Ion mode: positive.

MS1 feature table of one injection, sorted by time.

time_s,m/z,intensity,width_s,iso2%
946,628.582,6.6e1,9,-
946,113.016,4.7e1,3,-
946,714.665,3.7e1,4,-
946,726.720,3.3e1,5,-
946,695.604,1.5e1,5,-
946,630.598,9.7e1,3,-
946,141.984,8.3e1,11,-
946,702.694,6.5e1,5,-
946,640.589,4.8e1,4,-
946,716.721,3.8e1,6,-
946,671.665,3.1e1,6,-
946,762.791,2.3e1,3,-
947,583.598,6.0e1,3,-
947,186.983,4.4e1,4,-
947,339.342,3.2e1,3,-
947,605.594,9.3e1,6,-
947,565.558,8.6e1,7,-
947,520.498,7.7e1,4,-
947,555.575,7.5e1,3,-
947,666.691,7.5e1,12,-
947,678.678,7.2e1,3,-
947,506.481,6.0e1,14,-
947,732.749,3.2e1,4,-
947,748.699,2.4e1,3,-
947,440.431,1.5e1,4,-
948,532.490,6.8e1,6,-
948,601.557,5.2e1,7,-
948,689.672,4.1e1,4,-
949,551.547,8.5e1,5,-
949,518.484,4.9e1,8,-
949,413.283,3.7e1,5,-
949,740.691,2.8e1,5,-
949,658.634,8.8e1,6,-
949,623.639,8.2e1,5,-
949,586.548,8.1e1,7,-
949,603.565,5.7e1,6,-
949,535.512,5.7e1,7,-
949,527.535,4.8e1,3,-
949,615.579,4.8e1,7,-
949,720.734,4.4e1,4,-
949,544.490,4.3e1,5,-
950,577.554,7.9e1,5,-
950,621.617,7.4e1,8,-
950,525.534,6.1e1,6,-
950,617.591,6.1e1,8,-
950,113.021,4.5e1,5,-
950,629.580,4.3e1,4,-
950,696.679,3.8e1,4,-
950,470.466,3.5e1,3,-
950,142.994,3.4e1,8,-
950,705.725,3.2e1,9,-
950,595.596,8.2e1,3,-
950,141.000,7.3e1,9,-
950,589.553,7.1e1,9,-
950,670.643,5.7e1,4,-
951,619.602,8.9e1,6,-
951,567.575,9.7e1,8,-
951,546.508,7.9e1,20,-
951,521.496,4.1e1,7,-
951,504.466,3.7e1,6,-
951,223.994,3.5e1,7,-
952,512.528,9.0e1,6,-
952,631.609,6.6e1,5,-
952,645.623,6.0e1,3,-
952,612.663,4.6e1,3,-
952,516.459,2.6e1,4,-
952,539.532,7.3e1,5,-
952,537.524,7.2e1,6,-
952,558.518,6.0e1,15,-
952,698.629,3.2e1,5,-
952,519.472,2.5e1,4,-
952,748.773,2.3e1,5,-
953,184.990,9.3e1,14,-
953,688.666,8.3e1,8,-
953,635.629,7.3e1,4,-
953,525.520,6.1e1,7,-
953,619.613,8.5e1,4,-
953,574.528,7.7e1,7,-
953,572.530,6.1e1,5,-
953,784.772,1.9e1,6,-
954,605.590,8.7e1,16,-
954,484.494,5.8e1,3,-
954,611.633,5.6e1,6,-
954,505.270,5.3e1,3,-
954,545.520,2.3e1,6,-
955,384.355,2.5e1,5,-
955,729.696,2.3e1,5,-
955,571.475,1.8e1,4,-
955,607.603,9.6e1,7,-
955,673.621,5.1e1,4,-
955,684.644,4.9e1,5,-
955,490.443,2.0e1,6,-
956,146.983,3.9e1,4,-
956,101.512,1.4e1,7,-
956,634.883,1.4e1,5,-
956,593.580,9.2e1,7,-
956,140.998,5.5e1,7,-
956,575.521,5.2e1,6,-
956,712.654,3.1e1,7,-
957,628.583,8.1e1,3,-
957,633.617,7.9e1,4,-
957,338.352,5.9e1,5,-
957,494.482,5.6e1,3,-
957,561.527,4.8e1,7,-
957,693.728,3.2e1,6,-
957,478.447,2.6e1,4,-
957,768.718,1.8e1,4,-
957,667.656,6.3e1,5,-
958,674.650,7.7e1,5,-
958,680.695,6.6e1,8,-
958,533.476,4.4e1,4,-
958,136.025,2.8e1,9,-
958,581.585,9.2e1,14,-
958,574.537,9.0e1,2,-
958,158.967,4.0e1,8,-
959,591.562,8.8e1,6,-
959,686.661,8.3e1,6,-
959,586.550,7.8e1,5,-
959,525.514,5.6e1,6,-
959,497.497,3.6e1,5,-
959,559.512,3.4e1,4,-
959,486.499,2.4e1,6,-
959,129.989,2.2e1,6,-
959,139.991,9.0e1,11,-
959,509.496,4.6e1,6,-
959,511.499,4.3e1,4,-
959,641.591,3.8e1,6,-
959,265.965,3.6e1,3,-
960,565.558,8.4e1,5,-
960,614.571,8.3e1,4,-
960,113.016,2.4e1,5,-
960,560.525,1.0e2,6,-
960,579.572,8.6e1,3,-
960,716.699,4.9e1,5,-
960,732.742,4.2e1,6,-
960,442.459,1.6e1,7,-
961,558.508,5.4e1,7,-
961,397.311,5.1e1,5,-
961,740.727,3.4e1,6,-
961,142.996,2.8e1,5,-
961,508.493,8.2e1,19,-
961,502.438,2.3e1,6,-
962,546.515,8.0e1,4,-
962,600.550,7.9e1,5,-
962,496.496,7.6e1,5,-
962,570.578,7.0e1,6,-
962,466.447,3.3e1,4,-
962,735.709,2.7e1,3,-
962,492.459,3.5e1,4,-
962,301.157,2.2e1,4,-
962,293.286,2.1e1,3,-
962,471.341,1.5e1,3,-
963,649.654,7.4e1,6,-
963,143.966,6.2e1,10,-
963,670.642,5.9e1,5,-
964,691.692,5.2e1,4,-
964,625.632,5.9e1,5,-
964,665.677,5.8e1,8,-
965,621.619,8.7e1,5,-
965,603.577,7.1e1,3,-
965,677.662,6.9e1,6,-
965,647.629,6.9e1,10,-
965,511.516,4.1e1,5,-
965,470.496,3.0e1,5,-
965,355.285,2.3e1,2,-
965,529.544,1.3e1,3,-
965,628.581,7.9e1,11,-
965,633.617,7.4e1,10,-
965,671.628,5.9e1,5,-
965,706.710,5.9e1,5,-
965,750.737,2.1e1,3,-
966,674.666,9.3e1,5,-
966,614.578,8.7e1,4,-
966,587.534,4.5e1,5,-
966,531.452,3.4e1,4,-
966,774.758,2.3e1,6,-
966,678.689,9.3e1,7,-
966,139.996,7.8e1,5,-
966,586.548,6.8e1,3,-
966,597.606,6.6e1,7,-
966,532.485,5.8e1,9,-
966,528.551,4.5e1,6,-
966,476.417,1.9e1,5,-
967,600.562,7.8e1,6,-
967,484.485,5.9e1,6,-
967,712.662,4.6e1,9,-
967,639.676,4.3e1,4,-
967,521.512,3.3e1,6,-
967,362.933,3.3e1,6,-
967,777.768,1.8e1,7,-
967,621.604,8.3e1,5,-
967,539.533,6.6e1,8,-
967,645.619,6.2e1,7,-
967,728.711,4.4e1,6,-
967,566.868,2.0e1,6,-
967,100.013,1.8e1,8,-
968,577.562,8.9e1,11,-
968,498.511,8.5e1,6,-
968,673.644,6.1e1,11,-
968,480.451,4.7e1,8,-
